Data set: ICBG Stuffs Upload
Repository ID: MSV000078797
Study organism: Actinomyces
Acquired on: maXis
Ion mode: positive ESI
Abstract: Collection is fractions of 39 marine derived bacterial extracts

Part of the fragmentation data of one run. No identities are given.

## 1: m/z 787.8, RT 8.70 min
'65.0','40'
'108.0','36'
'159.0','100'
'191.1','36'
'227.0','83'
'228.0','37'
'233.1','58'
'252.9','33'
'255.5','36'
'336.9','35'
'385.2','57'
'493.4','33'
'584.8','42'
'685.6','45'
'754.5','40'
'785.7','35'
'787.5','45'
'788.0','68'

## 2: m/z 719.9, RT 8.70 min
'74.3','34'
'78.6','32'
'134.0','34'
'165.7','35'
'226.9','100'
'241.0','41'
'245.0','33'
'312.9','47'
'313.0','33'
'334.8','31'
'337.1','34'
'402.8','56'
'408.2','33'
'442.8','34'
'453.8','33'
'716.5','37'
'717.5','34'
'719.5','46'

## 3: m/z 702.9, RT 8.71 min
'51.3','12'
'158.3','12'
'159.0','95'
'159.0','11'
'164.1','12'
'184.2','14'
'221.4','12'
'227.0','100'
'227.0','12'
'271.2','11'
'294.9','17'
'297.1','10'
'299.9','10'
'362.9','24'
'699.5','13'
'700.5','10'
'702.5','14'
'702.8','12'

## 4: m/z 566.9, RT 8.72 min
'91.0','21'
'91.0','15'
'104.4','15'
'127.0','18'
'159.0','65'
'160.0','17'
'162.9','17'
'173.1','17'
'227.0','100'
'229.0','16'
'271.0','15'
'389.3','19'
'456.9','20'
'500.3','15'
'532.4','20'
'563.5','17'
'564.4','25'
'565.4','18'

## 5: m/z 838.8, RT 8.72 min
'53.3','8'
'81.1','8'
'111.6','7'
'115.8','7'
'159.0','23'
'162.9','7'
'184.6','7'
'227.0','100'
'235.1','8'
'294.9','17'
'362.9','18'
'364.9','7'
'384.8','11'
'386.3','7'
'430.9','13'
'474.9','7'
'584.8','7'
'763.1','7'

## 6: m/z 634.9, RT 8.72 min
'63.0','10'
'91.0','12'
'108.7','10'
'121.2','11'
'159.0','47'
'159.0','25'
'161.0','10'
'179.1','13'
'227.0','100'
'227.9','14'
'252.9','11'
'283.3','19'
'357.2','10'
'530.5','13'
'608.7','17'
'613.3','10'
'632.4','14'
'634.8','11'

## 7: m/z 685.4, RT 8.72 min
'141.0','21'
'160.0','25'
'162.9','27'
'179.1','26'
'230.9','26'
'264.9','28'
'277.1','20'
'281.0','22'
'381.4','23'
'402.9','19'
'413.2','24'
'420.9','20'
'618.5','21'
'643.4','26'
'650.4','20'
'683.4','21'
'683.6','56'
'685.4','100'

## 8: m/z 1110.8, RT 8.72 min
'67.9','29'
'135.0','31'
'159.0','31'
'205.0','29'
'220.6','36'
'227.0','94'
'362.9','100'
'430.9','62'
'496.3','38'
'498.9','48'
'501.4','28'
'559.3','34'
'566.9','41'
'625.8','50'
'679.2','32'
'713.3','30'
'813.9','31'
'962.3','32'

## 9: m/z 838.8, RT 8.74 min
'55.0','6'
'91.0','10'
'135.1','9'
'149.0','6'
'158.9','7'
'159.0','53'
'173.1','10'
'208.1','6'
'218.1','7'
'226.9','100'
'228.0','14'
'263.1','7'
'294.9','14'
'362.8','7'
'362.9','16'
'384.8','8'
'430.9','11'
'643.7','7'

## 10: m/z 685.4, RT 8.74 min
'144.9','14'
'151.0','11'
'159.0','12'
'191.1','12'
'227.0','10'
'295.0','11'
'399.2','16'
'400.2','12'
'402.2','11'
'430.9','10'
'437.2','10'
'601.5','10'
'610.5','11'
'676.7','18'
'682.8','12'
'685.4','100'
'685.5','14'
'685.6','18'

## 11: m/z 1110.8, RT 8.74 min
'58.0','21'
'135.0','22'
'178.5','21'
'221.1','20'
'227.0','100'
'229.0','21'
'362.9','48'
'430.9','65'
'498.1','19'
'498.9','29'
'506.8','19'
'539.5','19'
'566.9','43'
'595.3','20'
'634.9','26'
'690.6','19'
'837.1','20'
'870.7','20'

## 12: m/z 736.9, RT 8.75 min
'89.3','29'
'96.5','30'
'138.1','30'
'159.0','35'
'216.9','30'
'227.0','100'
'228.0','41'
'230.9','35'
'332.2','32'
'399.2','52'
'655.6','29'
'700.5','30'
'710.5','33'
'715.7','33'
'733.5','42'
'734.5','39'
'736.5','37'
'736.5','50'

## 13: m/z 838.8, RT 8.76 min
'57.0','6'
'82.3','6'
'159.0','31'
'227.0','100'
'228.0','13'
'228.5','7'
'243.9','5'
'294.9','9'
'301.2','7'
'357.1','6'
'361.2','5'
'362.9','12'
'363.9','6'
'430.9','5'
'671.5','5'
'768.9','6'
'777.6','5'
'817.5','6'

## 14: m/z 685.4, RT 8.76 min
'90.8','11'
'216.9','14'
'233.1','15'
'240.9','11'
'327.2','11'
'327.2','11'
'329.2','13'
'385.3','14'
'475.4','13'
'538.8','13'
'579.3','11'
'621.4','12'
'638.1','12'
'663.5','14'
'681.8','14'
'683.5','15'
'683.7','19'
'685.4','100'

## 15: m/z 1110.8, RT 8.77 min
'79.2','14'
'126.9','12'
'166.8','12'
'177.6','13'
'227.0','100'
'229.0','15'
'362.9','22'
'374.1','12'
'424.9','13'
'430.9','12'
'431.9','13'
'463.1','12'
'498.9','28'
'499.9','15'
'634.9','14'
'706.8','15'
'794.8','12'
'1108.4','13'

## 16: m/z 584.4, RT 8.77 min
'159.0','48'
'161.0','61'
'243.9','43'
'263.2','40'
'299.3','36'
'336.3','42'
'352.9','100'
'381.8','41'
'383.8','41'
'384.9','47'
'385.2','43'
'510.3','58'
'511.4','37'
'531.3','55'
'581.3','61'
'581.5','38'
'582.3','46'
'584.4','100'

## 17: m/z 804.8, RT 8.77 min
'50.2','26'
'73.6','22'
'133.0','23'
'137.1','26'
'159.0','24'
'170.5','26'
'175.0','23'
'227.0','100'
'227.0','23'
'228.0','23'
'276.1','38'
'392.8','26'
'399.2','24'
'404.9','23'
'507.1','30'
'531.4','26'
'769.5','25'
'802.5','23'

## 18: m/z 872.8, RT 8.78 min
'47.7','26'
'82.4','28'
'200.5','31'
'201.0','29'
'226.9','100'
'263.1','29'
'293.2','31'
'313.2','30'
'352.9','32'
'353.8','26'
'362.9','27'
'411.9','28'
'465.2','28'
'647.5','28'
'703.1','26'
'813.5','29'
'821.7','27'
'869.7','26'

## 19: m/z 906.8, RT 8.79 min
'99.5','14'
'108.5','14'
'108.8','15'
'159.0','30'
'201.0','14'
'217.1','13'
'227.0','100'
'228.0','14'
'230.9','12'
'294.9','13'
'303.1','14'
'325.1','14'
'362.9','24'
'419.8','13'
'430.9','31'
'498.9','19'
'571.4','13'
'904.3','13'

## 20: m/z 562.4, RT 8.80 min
'60.6','20'
'100.2','31'
'139.0','34'
'159.0','70'
'159.0','26'
'223.9','26'
'227.0','100'
'240.9','24'
'281.6','20'
'291.9','22'
'359.2','20'
'441.3','20'
'455.4','27'
'457.3','30'
'460.4','29'
'537.3','20'
'562.3','38'
'562.4','84'

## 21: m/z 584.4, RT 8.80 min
'128.2','47'
'159.0','43'
'175.0','73'
'197.1','46'
'227.0','100'
'228.0','41'
'243.1','47'
'252.9','48'
'283.3','46'
'332.9','41'
'358.1','49'
'373.2','50'
'500.4','43'
'512.8','50'
'554.4','63'
'559.9','50'
'579.9','70'
'584.4','78'

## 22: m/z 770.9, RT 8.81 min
'55.3','10'
'69.8','9'
'71.2','8'
'85.1','11'
'128.5','11'
'141.4','9'
'153.5','9'
'159.0','53'
'227.0','100'
'227.9','13'
'362.9','13'
'362.9','12'
'430.9','11'
'474.8','10'
'520.8','8'
'573.4','8'
'683.6','10'
'767.7','12'

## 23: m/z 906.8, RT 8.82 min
'67.1','8'
'87.5','9'
'104.8','8'
'114.0','8'
'159.0','14'
'161.0','8'
'227.0','100'
'228.0','11'
'228.0','8'
'294.9','16'
'362.9','28'
'363.0','8'
'430.9','12'
'498.9','9'
'511.3','9'
'707.6','9'
'895.5','9'
'903.6','10'

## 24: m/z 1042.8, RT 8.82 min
'123.5','10'
'227.0','100'
'266.0','11'
'288.4','11'
'294.9','18'
'339.1','11'
'362.9','31'
'386.2','10'
'412.9','10'
'430.9','30'
'498.9','13'
'567.9','11'
'686.5','13'
'744.1','13'
'760.8','11'
'777.7','10'
'788.0','12'
'937.7','12'

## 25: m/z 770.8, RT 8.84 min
'98.8','8'
'124.7','9'
'126.3','9'
'159.0','22'
'226.9','100'
'263.2','8'
'287.1','7'
'294.9','16'
'362.9','8'
'456.0','7'
'638.6','7'
'670.5','8'
'695.4','9'
'711.7','8'
'762.9','8'
'767.4','8'
'770.6','13'
'770.7','8'

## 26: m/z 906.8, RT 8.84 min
'52.9','11'
'117.5','13'
'150.1','11'
'159.0','36'
'227.0','100'
'228.0','15'
'294.9','17'
'350.1','11'
'362.9','60'
'386.1','12'
'430.9','20'
'434.9','13'
'498.9','12'
'570.9','11'
'581.3','11'
'675.4','11'
'872.5','11'
'874.2','11'

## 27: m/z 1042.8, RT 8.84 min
'52.4','17'
'81.2','16'
'84.9','16'
'85.4','17'
'137.0','17'
'159.0','16'
'185.1','18'
'227.0','100'
'229.0','21'
'362.9','47'
'379.9','18'
'430.9','77'
'498.9','26'
'630.4','20'
'643.1','17'
'644.1','16'
'685.4','23'
'738.7','16'

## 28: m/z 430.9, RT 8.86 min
'90.2','32'
'91.0','100'
'159.0','66'
'161.3','28'
'181.0','46'
'182.9','50'
'184.9','53'
'191.1','28'
'227.0','44'
'244.1','30'
'311.3','99'
'323.0','36'
'375.2','26'
'375.3','50'
'388.3','30'
'415.3','41'
'429.3','25'
'431.3','42'

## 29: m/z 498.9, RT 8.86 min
'83.9','22'
'91.0','21'
'107.8','21'
'151.3','25'
'159.0','100'
'226.9','32'
'228.0','24'
'233.5','34'
'252.9','21'
'261.2','23'
'267.1','21'
'289.1','20'
'298.9','19'
'351.1','19'
'370.6','22'
'392.9','22'
'433.2','24'
'496.3','22'

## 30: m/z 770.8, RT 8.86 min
'55.5','8'
'67.2','7'
'109.9','7'
'113.7','9'
'159.0','47'
'195.3','7'
'227.0','100'
'228.0','7'
'239.1','8'
'294.9','17'
'341.1','7'
'362.9','14'
'391.0','8'
'432.9','11'
'488.8','7'
'682.6','8'
'737.0','8'
'770.7','10'

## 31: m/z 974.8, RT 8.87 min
'105.6','14'
'203.4','13'
'219.2','16'
'226.7','15'
'227.0','100'
'251.1','13'
'294.9','23'
'298.9','15'
'362.9','35'
'365.9','13'
'366.9','15'
'430.9','73'
'432.9','13'
'467.3','14'
'498.9','18'
'566.9','19'
'759.7','14'
'906.8','13'

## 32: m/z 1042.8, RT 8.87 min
'80.2','21'
'84.1','18'
'99.2','17'
'133.0','20'
'159.0','100'
'162.9','18'
'163.1','20'
'227.0','92'
'252.7','18'
'295.0','16'
'362.9','56'
'381.4','21'
'430.9','62'
'491.2','18'
'498.9','25'
'542.5','17'
'770.9','17'
'913.1','17'

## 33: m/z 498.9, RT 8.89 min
'52.2','17'
'70.1','16'
'91.0','17'
'159.0','100'
'184.9','27'
'227.0','39'
'247.9','16'
'301.1','20'
'331.2','19'
'344.8','20'
'352.9','16'
'362.8','19'
'435.3','18'
'464.3','25'
'490.7','16'
'496.3','57'
'496.8','23'
'496.8','21'

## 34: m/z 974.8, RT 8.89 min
'108.4','15'
'132.1','14'
'159.0','33'
'176.9','12'
'227.0','100'
'227.1','15'
'269.3','13'
'294.9','19'
'354.7','12'
'362.9','54'
'393.2','14'
'430.9','29'
'431.9','21'
'450.2','15'
'498.9','24'
'617.4','12'
'702.9','18'
'705.6','15'

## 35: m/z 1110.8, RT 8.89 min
'94.8','29'
'113.0','24'
'159.0','47'
'210.8','25'
'225.9','24'
'227.0','99'
'294.9','29'
'362.9','100'
'363.0','24'
'387.1','24'
'430.9','80'
'489.3','25'
'498.9','30'
'500.5','26'
'566.9','41'
'677.2','25'
'695.1','25'
'1001.7','24'

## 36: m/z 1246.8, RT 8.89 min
'157.9','16'
'195.1','21'
'227.0','100'
'228.9','16'
'294.9','20'
'295.0','16'
'362.9','34'
'431.9','15'
'453.4','15'
'504.2','18'
'566.9','24'
'702.9','24'
'719.4','17'
'748.5','16'
'775.5','15'
'814.7','19'
'838.8','18'
'1067.9','20'

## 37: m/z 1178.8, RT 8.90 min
'68.0','30'
'97.2','26'
'108.0','32'
'133.0','29'
'159.0','50'
'163.1','26'
'227.0','100'
'228.0','29'
'316.2','29'
'348.6','29'
'362.9','84'
'430.9','70'
'432.0','23'
'498.9','44'
'502.5','27'
'566.9','28'
'702.9','42'
'880.0','26'

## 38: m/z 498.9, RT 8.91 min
'59.5','19'
'121.1','29'
'158.8','21'
'159.0','100'
'184.9','16'
'185.9','19'
'226.9','31'
'230.9','20'
'237.1','27'
'252.9','25'
'253.1','21'
'273.2','18'
'298.9','26'
'352.2','24'
'433.2','19'
'445.3','22'
'496.8','18'
'497.3','21'

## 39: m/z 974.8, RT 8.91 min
'146.8','15'
'159.0','45'
'159.0','14'
'198.4','14'
'204.6','14'
'227.0','100'
'245.3','14'
'279.2','15'
'332.1','15'
'353.3','14'
'362.8','15'
'362.9','79'
'371.2','15'
'430.9','24'
'498.9','17'
'523.3','21'
'797.8','15'
'972.7','15'

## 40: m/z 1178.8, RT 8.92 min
'54.4','20'
'138.8','15'
'223.1','16'
'227.0','100'
'235.6','15'
'294.9','22'
'317.7','15'
'346.7','15'
'362.9','32'
'407.2','15'
'430.9','18'
'498.9','27'
'550.8','16'
'583.9','16'
'635.9','18'
'743.8','19'
'791.8','16'
'880.4','16'

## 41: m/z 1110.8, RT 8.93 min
'211.3','22'
'217.6','20'
'226.9','100'
'227.9','17'
'346.1','20'
'362.9','42'
'421.2','21'
'430.9','54'
'439.1','18'
'443.2','17'
'446.4','19'
'450.0','18'
'498.9','39'
'515.9','19'
'566.9','37'
'567.9','21'
'610.8','17'
'906.9','17'

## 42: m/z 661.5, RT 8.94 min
'141.0','55'
'185.5','50'
'207.1','87'
'329.2','50'
'383.1','50'
'433.3','60'
'453.2','50'
'495.3','68'
'525.4','50'
'549.3','66'
'555.5','51'
'587.5','50'
'601.4','59'
'601.5','54'
'626.4','77'
'628.9','67'
'659.7','50'
'661.5','100'

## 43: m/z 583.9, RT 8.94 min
'108.0','43'
'149.0','40'
'153.1','38'
'159.0','35'
'174.9','44'
'208.9','35'
'213.1','39'
'226.9','63'
'252.9','49'
'254.9','36'
'321.0','38'
'352.9','36'
'356.9','74'
'371.1','42'
'543.4','39'
'583.5','36'
'583.9','45'
'583.9','100'

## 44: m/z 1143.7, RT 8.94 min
'159.0','41'
'179.9','45'
'226.9','100'
'228.0','40'
'294.9','45'
'362.8','39'
'362.9','57'
'371.2','40'
'430.9','48'
'530.9','41'
'556.3','43'
'580.8','42'
'589.4','38'
'671.3','38'
'702.6','36'
'886.8','37'
'887.3','35'
'1143.7','99'

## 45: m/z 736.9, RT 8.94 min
'137.1','34'
'146.8','38'
'159.0','84'
'174.6','33'
'227.0','100'
'284.8','36'
'301.2','35'
'362.9','49'
'368.8','37'
'381.3','60'
'690.9','42'
'706.2','38'
'716.8','38'
'733.5','45'
'734.1','41'
'734.5','46'
'735.0','38'
'736.5','41'

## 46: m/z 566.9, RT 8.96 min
'90.5','13'
'91.0','25'
'91.7','13'
'107.7','15'
'119.6','13'
'120.7','11'
'131.3','12'
'159.0','100'
'159.0','33'
'160.0','14'
'165.9','13'
'184.9','11'
'209.1','11'
'227.0','69'
'227.0','13'
'228.9','13'
'284.9','14'
'371.2','13'

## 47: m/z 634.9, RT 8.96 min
'53.4','24'
'96.6','20'
'110.6','18'
'148.5','20'
'159.0','72'
'160.0','42'
'175.8','21'
'226.9','23'
'227.0','100'
'228.0','18'
'229.0','18'
'273.2','17'
'318.2','21'
'385.2','18'
'547.3','17'
'577.5','17'
'577.5','18'
'615.9','17'

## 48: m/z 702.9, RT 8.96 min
'73.8','11'
'137.1','10'
'138.8','10'
'159.0','39'
'213.1','10'
'227.0','100'
'289.2','9'
'301.2','10'
'362.9','15'
'362.9','14'
'363.0','10'
'419.3','10'
'430.9','17'
'431.9','13'
'645.6','10'
'665.7','11'
'699.5','12'
'700.5','10'

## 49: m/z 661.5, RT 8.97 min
'87.1','33'
'104.8','29'
'159.0','30'
'159.9','30'
'227.0','32'
'235.1','35'
'252.9','43'
'305.2','28'
'345.3','33'
'366.9','29'
'379.9','32'
'489.3','38'
'601.4','43'
'604.5','29'
'658.4','36'
'659.5','38'
'659.6','30'
'661.5','100'

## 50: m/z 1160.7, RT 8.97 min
'159.0','100'
'216.9','44'
'227.0','80'
'271.0','42'
'281.1','43'
'362.9','68'
'430.9','41'
'473.9','48'
'521.2','42'
'527.8','42'
'570.9','41'
'596.9','51'
'667.1','48'
'773.3','48'
'783.3','44'
'823.3','44'
'1048.2','48'
'1160.7','54'

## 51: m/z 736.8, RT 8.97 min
'108.0','31'
'122.1','29'
'123.0','37'
'159.0','84'
'162.9','35'
'189.1','39'
'226.9','100'
'229.0','31'
'242.9','33'
'259.1','29'
'313.7','34'
'332.9','31'
'360.0','31'
'430.9','29'
'453.1','33'
'733.5','41'
'734.5','36'
'737.0','29'

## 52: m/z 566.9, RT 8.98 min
'70.1','10'
'78.8','9'
'91.0','11'
'104.5','11'
'159.0','100'
'160.0','16'
'162.9','12'
'201.7','11'
'227.0','47'
'277.2','10'
'295.1','10'
'301.2','10'
'304.2','10'
'317.2','10'
'324.9','13'
'324.9','16'
'350.3','10'
'371.2','10'

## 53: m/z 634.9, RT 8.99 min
'66.7','9'
'91.0','10'
'120.6','9'
'147.9','11'
'159.0','65'
'176.2','10'
'183.1','9'
'221.0','10'
'226.9','100'
'228.0','10'
'305.9','10'
'375.3','9'
'401.5','9'
'408.2','11'
'433.2','9'
'599.9','11'
'601.3','9'
'611.4','10'

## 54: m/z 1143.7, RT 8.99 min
'72.0','16'
'83.6','16'
'101.5','18'
'116.1','15'
'159.0','40'
'174.9','16'
'189.2','16'
'194.7','18'
'207.1','17'
'227.0','70'
'228.0','17'
'235.1','16'
'431.0','19'
'461.4','15'
'833.4','20'
'1014.7','18'
'1143.4','30'
'1143.7','100'

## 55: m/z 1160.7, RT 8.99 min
'159.0','51'
'207.5','19'
'227.0','44'
'269.2','24'
'283.0','23'
'294.9','27'
'302.2','28'
'321.2','22'
'379.9','23'
'501.5','24'
'521.3','25'
'657.1','21'
'673.5','19'
'698.3','40'
'770.8','21'
'854.8','22'
'1146.0','27'
'1160.7','100'

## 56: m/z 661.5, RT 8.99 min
'86.4','61'
'147.1','55'
'184.9','58'
'214.5','57'
'226.9','51'
'252.9','76'
'320.9','100'
'475.3','53'
'519.6','52'
'552.4','62'
'591.9','57'
'601.5','89'
'602.4','78'
'659.1','64'
'659.4','53'
'659.4','57'
'659.5','56'
'661.5','76'

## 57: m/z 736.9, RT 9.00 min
'124.0','21'
'184.1','25'
'205.1','23'
'225.1','21'
'227.0','100'
'229.0','25'
'230.9','28'
'239.1','34'
'242.0','24'
'339.2','27'
'465.2','24'
'511.4','24'
'655.4','26'
'715.5','24'
'734.5','23'
'735.1','25'
'736.5','25'
'736.5','29'

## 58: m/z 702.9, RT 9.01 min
'85.7','10'
'91.0','9'
'159.0','73'
'226.9','100'
'228.0','16'
'229.0','12'
'230.9','14'
'306.2','9'
'447.3','11'
'542.9','10'
'633.9','10'
'671.5','9'
'678.8','12'
'699.0','11'
'699.6','10'
'700.5','10'
'702.8','12'
'702.8','10'

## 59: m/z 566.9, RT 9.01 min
'100.4','13'
'135.9','11'
'158.3','11'
'159.0','72'
'160.0','11'
'227.0','100'
'227.0','28'
'227.9','13'
'254.9','11'
'294.9','13'
'298.9','27'
'369.1','12'
'430.2','13'
'443.3','12'
'475.4','16'
'501.4','12'
'563.4','28'
'564.4','13'

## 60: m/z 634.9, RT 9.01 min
'45.0','9'
'99.1','9'
'106.3','9'
'113.2','8'
'148.8','8'
'152.0','9'
'159.0','54'
'178.9','8'
'226.9','100'
'269.1','9'
'294.9','8'
'298.9','8'
'411.2','9'
'446.4','8'
'631.6','8'
'632.5','8'
'634.7','8'
'634.9','15'

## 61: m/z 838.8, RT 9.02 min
'47.4','8'
'56.8','9'
'75.3','8'
'159.0','12'
'173.1','7'
'174.9','7'
'207.7','8'
'227.0','100'
'227.9','10'
'228.0','8'
'294.9','16'
'362.9','29'
'363.0','9'
'369.2','7'
'409.2','7'
'430.9','22'
'543.5','8'
'710.9','7'

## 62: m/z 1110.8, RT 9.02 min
'65.2','17'
'110.9','18'
'159.0','23'
'221.3','17'
'227.0','100'
'227.0','18'
'267.6','19'
'352.9','20'
'362.9','33'
'430.4','17'
'430.9','38'
'434.9','17'
'447.9','24'
'498.1','17'
'498.8','18'
'634.9','40'
'790.5','21'
'802.7','20'

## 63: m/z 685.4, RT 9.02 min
'89.3','26'
'159.0','30'
'201.0','16'
'235.1','15'
'252.9','14'
'254.2','14'
'295.0','15'
'299.1','14'
'329.2','15'
'352.9','17'
'398.2','15'
'543.8','17'
'655.9','14'
'657.0','14'
'682.5','17'
'683.6','19'
'685.4','100'
'685.5','25'

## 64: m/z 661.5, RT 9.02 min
'139.0','25'
'159.0','34'
'189.1','22'
'216.9','25'
'225.1','41'
'226.9','25'
'230.9','22'
'253.9','22'
'298.9','29'
'299.1','22'
'317.2','22'
'322.1','24'
'354.1','23'
'418.9','21'
'488.9','24'
'489.3','32'
'634.0','24'
'661.5','100'

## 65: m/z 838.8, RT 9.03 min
'130.3','10'
'135.0','10'
'146.4','10'
'159.0','56'
'197.8','12'
'227.0','100'
'227.1','11'
'228.0','8'
'294.9','17'
'362.9','49'
'363.9','10'
'404.2','10'
'430.9','31'
'458.8','9'
'520.8','8'
'728.8','8'
'810.1','9'
'838.6','12'

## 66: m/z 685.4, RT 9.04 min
'159.0','36'
'160.0','33'
'162.9','29'
'169.1','28'
'173.3','32'
'205.1','28'
'227.0','83'
'298.9','28'
'311.3','26'
'313.3','32'
'484.3','29'
'485.7','33'
'498.3','30'
'643.4','27'
'658.1','32'
'683.9','27'
'685.4','100'
'685.6','43'

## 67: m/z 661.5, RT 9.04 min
'159.0','26'
'180.1','21'
'207.1','21'
'217.1','27'
'225.1','44'
'227.0','23'
'320.9','20'
'335.2','22'
'489.3','21'
'626.4','27'
'626.9','21'
'644.4','22'
'655.5','21'
'657.6','35'
'658.4','23'
'658.6','29'
'661.4','21'
'661.5','100'

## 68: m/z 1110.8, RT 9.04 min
'86.5','11'
'143.3','10'
'159.0','17'
'167.0','10'
'216.9','10'
'227.0','100'
'228.0','17'
'294.9','18'
'362.9','52'
'367.0','10'
'367.9','10'
'427.6','14'
'430.9','20'
'469.4','13'
'498.9','24'
'708.8','11'
'816.4','11'
'906.8','11'

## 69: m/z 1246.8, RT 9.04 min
'58.9','25'
'91.0','25'
'145.3','22'
'159.0','62'
'209.6','29'
'216.9','25'
'227.0','100'
'237.0','25'
'289.8','26'
'362.9','35'
'382.6','28'
'430.9','56'
'566.9','36'
'634.9','57'
'697.8','26'
'702.9','33'
'703.9','27'
'887.7','23'

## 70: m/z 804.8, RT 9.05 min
'46.3','12'
'152.7','13'
'159.0','15'
'175.0','14'
'227.0','100'
'227.0','14'
'228.0','15'
'247.1','12'
'294.9','16'
'408.9','12'
'488.8','14'
'542.9','12'
'671.5','13'
'728.8','13'
'737.5','13'
'780.2','14'
'785.9','13'
'805.2','13'

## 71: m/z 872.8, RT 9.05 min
'70.3','25'
'90.1','33'
'159.0','50'
'172.0','27'
'227.0','100'
'228.0','46'
'271.9','24'
'294.9','57'
'312.3','33'
'329.2','24'
'417.3','29'
'430.9','28'
'431.3','26'
'498.9','35'
'531.3','26'
'690.4','25'
'833.3','24'
'846.6','31'

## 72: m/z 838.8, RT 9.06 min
'55.6','3'
'104.8','3'
'118.7','3'
'123.0','3'
'134.7','3'
'159.0','50'
'227.0','100'
'228.0','6'
'229.0','7'
'266.0','3'
'294.9','3'
'361.2','3'
'362.9','12'
'420.9','3'
'430.9','9'
'543.9','3'
'838.7','3'
'838.8','4'

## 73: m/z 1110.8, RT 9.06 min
'82.4','12'
'159.0','29'
'178.0','13'
'216.9','15'
'227.0','100'
'294.9','12'
'313.1','13'
'362.9','58'
'430.9','37'
'431.9','14'
'431.9','21'
'475.4','16'
'498.9','14'
'499.9','12'
'566.9','20'
'595.4','12'
'702.9','17'
'906.8','14'

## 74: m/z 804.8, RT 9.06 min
'55.3','23'
'105.4','24'
'159.0','33'
'209.1','31'
'227.0','100'
'295.0','20'
'302.9','20'
'362.9','56'
'430.9','32'
'431.9','21'
'437.2','21'
'457.3','24'
'466.2','20'
'490.9','22'
'498.9','27'
'801.6','26'
'802.0','23'
'804.5','26'
